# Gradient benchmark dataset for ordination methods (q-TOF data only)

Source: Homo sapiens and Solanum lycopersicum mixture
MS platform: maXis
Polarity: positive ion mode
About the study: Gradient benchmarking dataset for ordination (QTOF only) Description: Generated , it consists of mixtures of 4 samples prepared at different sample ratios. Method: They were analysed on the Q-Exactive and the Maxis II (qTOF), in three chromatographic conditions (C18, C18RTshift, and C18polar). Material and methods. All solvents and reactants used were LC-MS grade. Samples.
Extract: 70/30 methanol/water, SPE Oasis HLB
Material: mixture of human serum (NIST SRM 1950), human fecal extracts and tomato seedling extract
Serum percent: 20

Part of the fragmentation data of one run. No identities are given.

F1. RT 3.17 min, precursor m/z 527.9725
526.2903 100
133.0851 98
525.9522 94
177.1113 78
188.1023 42
144.0759 42
207.0509 40
251.0805 31
221.1381 28
277.1014 27

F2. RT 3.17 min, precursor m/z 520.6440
133.0856 100
177.1113 94
294.1146 91
221.1405 49
236.1068 43
89.0567 36
400.1538 35
188.0693 30
107.0485 30
144.0760 26

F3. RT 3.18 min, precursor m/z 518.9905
133.0848 100
177.1117 70
221.1391 25
89.0583 19
166.0899 18
283.1769 17
199.0916 15
419.2239 15
188.1013 12
435.2211 12

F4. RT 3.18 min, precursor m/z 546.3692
156.0761 100
510.3333 39
492.3227 35
528.3428 27
110.0693 23
511.3381 17
337.2549 16
251.0816 14
493.3255 12
207.0544 11

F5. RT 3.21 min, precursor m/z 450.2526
430.3312 100
325.1551 60
431.3346 40
326.1579 18
128.0689 12
432.3376 8
310.1299 7
255.2111 6
273.2202 5
100.0744 5

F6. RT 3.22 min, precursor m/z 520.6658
133.0854 100
89.0587 51
177.1106 40
87.0443 13
102.0656 12
239.1454 9
134.0881 7
221.1373 7
131.0699 7
283.1812 6

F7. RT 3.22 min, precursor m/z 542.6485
540.9630 100
540.6261 84
133.0860 57
144.0759 32
251.0798 30
177.1113 29
188.1023 24
166.0897 23
277.0969 23
210.1174 21

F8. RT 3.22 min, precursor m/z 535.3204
177.1111 100
133.0845 94
221.1381 41
283.1740 29
89.0585 25
144.0764 19
251.0806 17
199.0942 14
131.0672 14
437.2385 13

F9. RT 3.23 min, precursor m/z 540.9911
133.0842 100
177.1096 96
144.0760 34
251.0778 33
89.0599 32
207.0527 32
221.1366 30
188.1009 29
182.0567 24
166.0888 20

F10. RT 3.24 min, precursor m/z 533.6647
133.0851 100
89.0585 65
177.1116 58
221.1360 25
525.2965 19
251.0775 16
117.0884 13
347.1660 11
102.0658 11
199.0968 10

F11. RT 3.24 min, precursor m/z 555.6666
133.0842 100
177.1109 94
221.1372 39
277.0954 36
251.0813 35
210.1185 29
144.0760 26
188.1036 24
199.0957 24
283.1769 23

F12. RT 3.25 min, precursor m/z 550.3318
133.0848 100
177.1116 96
221.1382 39
89.0592 38
188.1041 32
144.0750 31
283.1761 21
435.2206 16
331.1737 15
525.2911 12

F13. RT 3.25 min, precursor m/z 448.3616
430.3314 100
431.3372 21
128.0701 19
255.2092 6
325.1516 4
145.1028 4
432.3356 4
273.2198 3

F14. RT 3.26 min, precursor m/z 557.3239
133.0854 100
555.6346 90
177.1124 66
555.3044 61
277.0988 51
188.1014 48
166.0896 40
210.1158 35
89.0604 33
251.0803 31

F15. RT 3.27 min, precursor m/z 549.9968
177.1120 100
133.0851 95
89.0577 30
283.1765 28
298.1694 26
221.1404 25
166.0875 19
272.1536 15
331.1733 15
251.0824 15

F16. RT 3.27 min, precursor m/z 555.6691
177.1124 100
133.0853 94
89.0589 39
166.0897 34
188.1009 31
251.0796 31
221.1367 28
525.2913 21
553.2467 21
277.0956 20

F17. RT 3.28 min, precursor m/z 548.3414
133.0852 100
177.1122 54
89.0585 33
299.1972 29
298.1652 27
283.1725 25
272.1460 18
297.1589 17
422.2402 13
117.0896 12

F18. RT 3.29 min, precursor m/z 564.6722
133.0845 100
177.1108 77
144.0778 26
221.1409 24
283.1754 20
89.0584 18
166.0893 17
188.1021 14
435.2215 10
393.2044 10

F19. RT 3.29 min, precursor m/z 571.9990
569.9791 100
570.3146 77
133.0852 73
177.1113 57
144.0772 39
166.0894 31
221.1375 23
188.1035 22
251.0816 19
569.3142 16

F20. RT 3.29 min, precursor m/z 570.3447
133.0849 100
177.1109 90
144.0766 52
166.0882 41
188.1046 38
251.0845 38
89.0596 32
277.0952 30
210.1161 27
152.0595 22

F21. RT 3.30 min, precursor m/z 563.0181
133.0855 100
177.1103 59
283.1757 25
89.0586 22
221.1382 17
422.2434 14
144.0766 10
331.1753 10
315.1668 9
166.0888 9

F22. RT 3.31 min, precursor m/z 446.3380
428.3151 100
429.3184 23
128.0696 15
161.1310 5
271.2055 5
430.3234 4
156.1020 3

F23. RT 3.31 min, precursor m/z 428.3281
128.0720 100
161.1337 56
133.0826 49
277.0930 42
165.0900 36
180.0966 34
278.0953 31
136.1125 29
173.1291 28
177.1096 28

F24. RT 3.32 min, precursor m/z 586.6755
584.9877 100
133.0847 81
177.1116 72
584.6533 70
144.0776 49
166.0894 44
188.1023 42
89.0587 30
558.0215 25
283.1749 25

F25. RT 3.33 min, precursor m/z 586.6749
177.1124 100
133.0840 79
584.9910 61
584.6515 60
89.0587 45
144.0742 44
166.0900 39
558.0187 39
251.0794 35
232.1306 34

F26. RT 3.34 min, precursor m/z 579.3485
177.1112 100
133.0845 97
89.0581 36
221.1382 25
283.1800 21
393.2106 18
199.0951 14
309.1906 14
210.1183 12
188.1043 12

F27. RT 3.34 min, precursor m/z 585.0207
133.0849 100
177.1112 67
558.0139 40
221.1377 27
199.0928 20
283.1770 19
188.1022 17
144.0768 16
437.2432 14
166.0886 14

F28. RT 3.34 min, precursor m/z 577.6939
133.0846 100
177.1120 57
89.0587 29
221.1400 12
87.0426 12
283.1731 12
175.0959 10
196.0849 9
144.0742 9
339.2200 8

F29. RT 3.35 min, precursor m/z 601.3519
133.0863 100
599.6653 96
599.3303 80
177.1098 75
166.0906 68
188.1032 49
221.1393 43
144.0759 38
232.1272 23
89.0602 23

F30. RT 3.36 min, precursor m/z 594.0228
177.1111 100
133.0856 99
300.1841 44
89.0596 36
221.1381 27
144.0772 27
283.1781 23
470.2619 23
166.0889 19
345.1793 15

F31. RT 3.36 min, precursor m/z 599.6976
133.0849 100
177.1116 77
188.1062 56
283.1763 39
221.1413 34
210.1153 28
144.0759 28
166.0898 20
251.0774 17
337.2006 16

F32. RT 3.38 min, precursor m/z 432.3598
414.3350 100
273.2219 58
415.3396 32
161.1311 29
255.2087 19
274.2242 14
412.3174 11
147.1153 10
413.3246 9
430.3329 8

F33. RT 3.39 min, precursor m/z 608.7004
133.0849 100
177.1110 79
221.1371 28
283.1738 22
89.0598 19
144.0767 19
188.1041 18
210.1203 17
178.1166 14
166.0897 14

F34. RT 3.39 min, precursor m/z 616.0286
177.1117 100
133.0851 89
614.3392 59
188.1031 44
283.1776 36
614.0054 32
166.0896 30
89.0590 27
210.1205 24
221.1364 22

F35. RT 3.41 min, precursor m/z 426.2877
301.1902 100
300.1822 16
302.1940 16
272.1532 7
180.1012 6
122.0970 6
227.1547 5
126.0901 4
150.0920 4
286.1645 4

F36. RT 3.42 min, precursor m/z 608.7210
133.0846 100
89.0584 48
180.1010 40
177.1136 34
87.0439 24
283.1725 18
124.0821 15
221.1389 14
303.1770 13
358.1920 9

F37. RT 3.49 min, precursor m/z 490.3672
273.2218 100
412.3230 38
255.2113 32
161.1331 29
135.0796 24
274.2250 24
443.3169 20
147.0799 16
149.0960 16
383.2985 10

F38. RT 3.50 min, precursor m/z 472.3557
273.2213 100
255.2108 47
161.1308 27
135.0799 25
412.3211 23
274.2252 19
443.3215 14
149.0960 13
256.2152 11
147.1163 11

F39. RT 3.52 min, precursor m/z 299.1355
133.0648 100
107.0488 92
145.0644 45
245.0981 12
105.0708 11
121.0641 10
108.0509 9
263.1071 8
248.0816 8
235.1098 7

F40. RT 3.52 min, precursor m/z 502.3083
382.3476 100
383.3488 37
133.0857 8
177.1112 7
345.1436 5
388.1932 5
355.0818 5
319.0609 4
277.1005 4
374.0970 4

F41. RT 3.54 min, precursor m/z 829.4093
250.1555 100
251.1564 22
356.1917 17
338.1884 15
310.1956 9
293.1258 8
723.3448 6
474.2040 6
250.1136 6
265.1324 5

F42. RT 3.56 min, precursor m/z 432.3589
414.3379 100
415.3413 29
112.0749 14
273.2229 8
416.3473 7
161.1351 5
255.2125 5

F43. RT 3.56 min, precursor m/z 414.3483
398.3434 100
161.1312 65
98.0974 46
121.0947 45
112.0745 45
145.1049 37
213.1689 36
331.2207 35
412.3214 32
169.1067 27

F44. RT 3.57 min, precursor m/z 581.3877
423.2520 100
422.2441 92
424.2614 66
299.1759 31
454.1898 21
436.1718 21
316.1213 14
300.1884 13
408.2264 11
561.2527 11

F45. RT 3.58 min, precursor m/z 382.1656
182.0499 100
250.1132 43
194.0499 28
183.0508 7
251.1153 6
184.0445 4
134.0464 3

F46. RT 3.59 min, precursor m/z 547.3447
299.1765 100
300.1838 55
301.1888 11
423.2527 10
422.2552 7
424.2574 4

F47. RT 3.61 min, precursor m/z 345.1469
201.0464 100
166.0776 78
165.0693 28
203.0441 26
167.0804 9
202.0489 9
193.0775 6

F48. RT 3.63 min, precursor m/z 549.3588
301.1924 100
424.2610 92
426.2761 73
425.2630 25
427.2791 21
302.1952 19
299.1767 17
300.1829 13
166.0865 6

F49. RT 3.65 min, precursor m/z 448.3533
430.3330 100
273.2213 35
255.2111 29
431.3357 25
156.1019 10
383.2980 8
161.1316 8
432.3369 7
412.3199 6
256.2135 5

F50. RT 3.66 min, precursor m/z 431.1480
414.3389 100
273.2217 57
415.3412 30
161.1338 27
255.2104 20
162.1295 10
274.2252 7
396.3211 6
140.1080 5
163.1107 5

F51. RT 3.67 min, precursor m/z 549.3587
300.1837 100
299.1763 49
301.1873 20
425.2677 17
424.2610 11
426.2722 5

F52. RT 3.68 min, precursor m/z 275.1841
225.1402 100
241.1692 93
227.1526 73
226.1468 61
198.1138 44
136.0765 44
240.1609 44
239.1551 40
164.0715 37
211.1224 34

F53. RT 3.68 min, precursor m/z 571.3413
322.1653 100
448.2576 74
321.1588 73
446.2438 53
323.1712 52
447.2493 46
449.2553 19
148.0720 17
315.1714 14
402.2491 13

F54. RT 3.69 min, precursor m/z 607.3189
571.3271 100
446.2443 59
322.1671 46
447.2496 41
321.1577 41
448.2622 41
572.3320 34
323.1750 27
402.2541 15
480.1294 14

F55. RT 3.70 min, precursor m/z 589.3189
466.2351 100
464.2194 46
299.1402 38
465.2235 22
467.2374 19
297.1245 16
300.1462 5
348.2085 4
421.2362 4

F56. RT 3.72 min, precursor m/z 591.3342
466.2340 100
299.1393 43
467.2375 30
300.1426 8
468.2408 5
406.2141 3

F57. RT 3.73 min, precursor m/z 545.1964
300.1834 100
299.1757 48
509.1615 24
389.1020 19
425.2700 16
424.2665 9
527.1683 9
377.0990 9
269.0457 9
510.1675 7

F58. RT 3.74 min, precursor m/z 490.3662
430.3311 100
273.2214 66
412.3219 34
383.2948 31
431.3353 30
161.1324 24
255.2109 22
472.3426 16
274.2239 13
413.3229 11

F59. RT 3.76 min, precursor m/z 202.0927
145.0635 100
155.0603 54
117.0693 46
115.0536 29
103.0534 20
127.0528 19
146.0671 14
165.0722 6
118.0731 6
156.0590 5

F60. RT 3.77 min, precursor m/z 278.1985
191.0851 100
218.1084 67
233.1324 65
205.1004 53
117.0689 40
105.0697 37
179.0837 37
178.0763 35
204.0922 33
203.0855 31
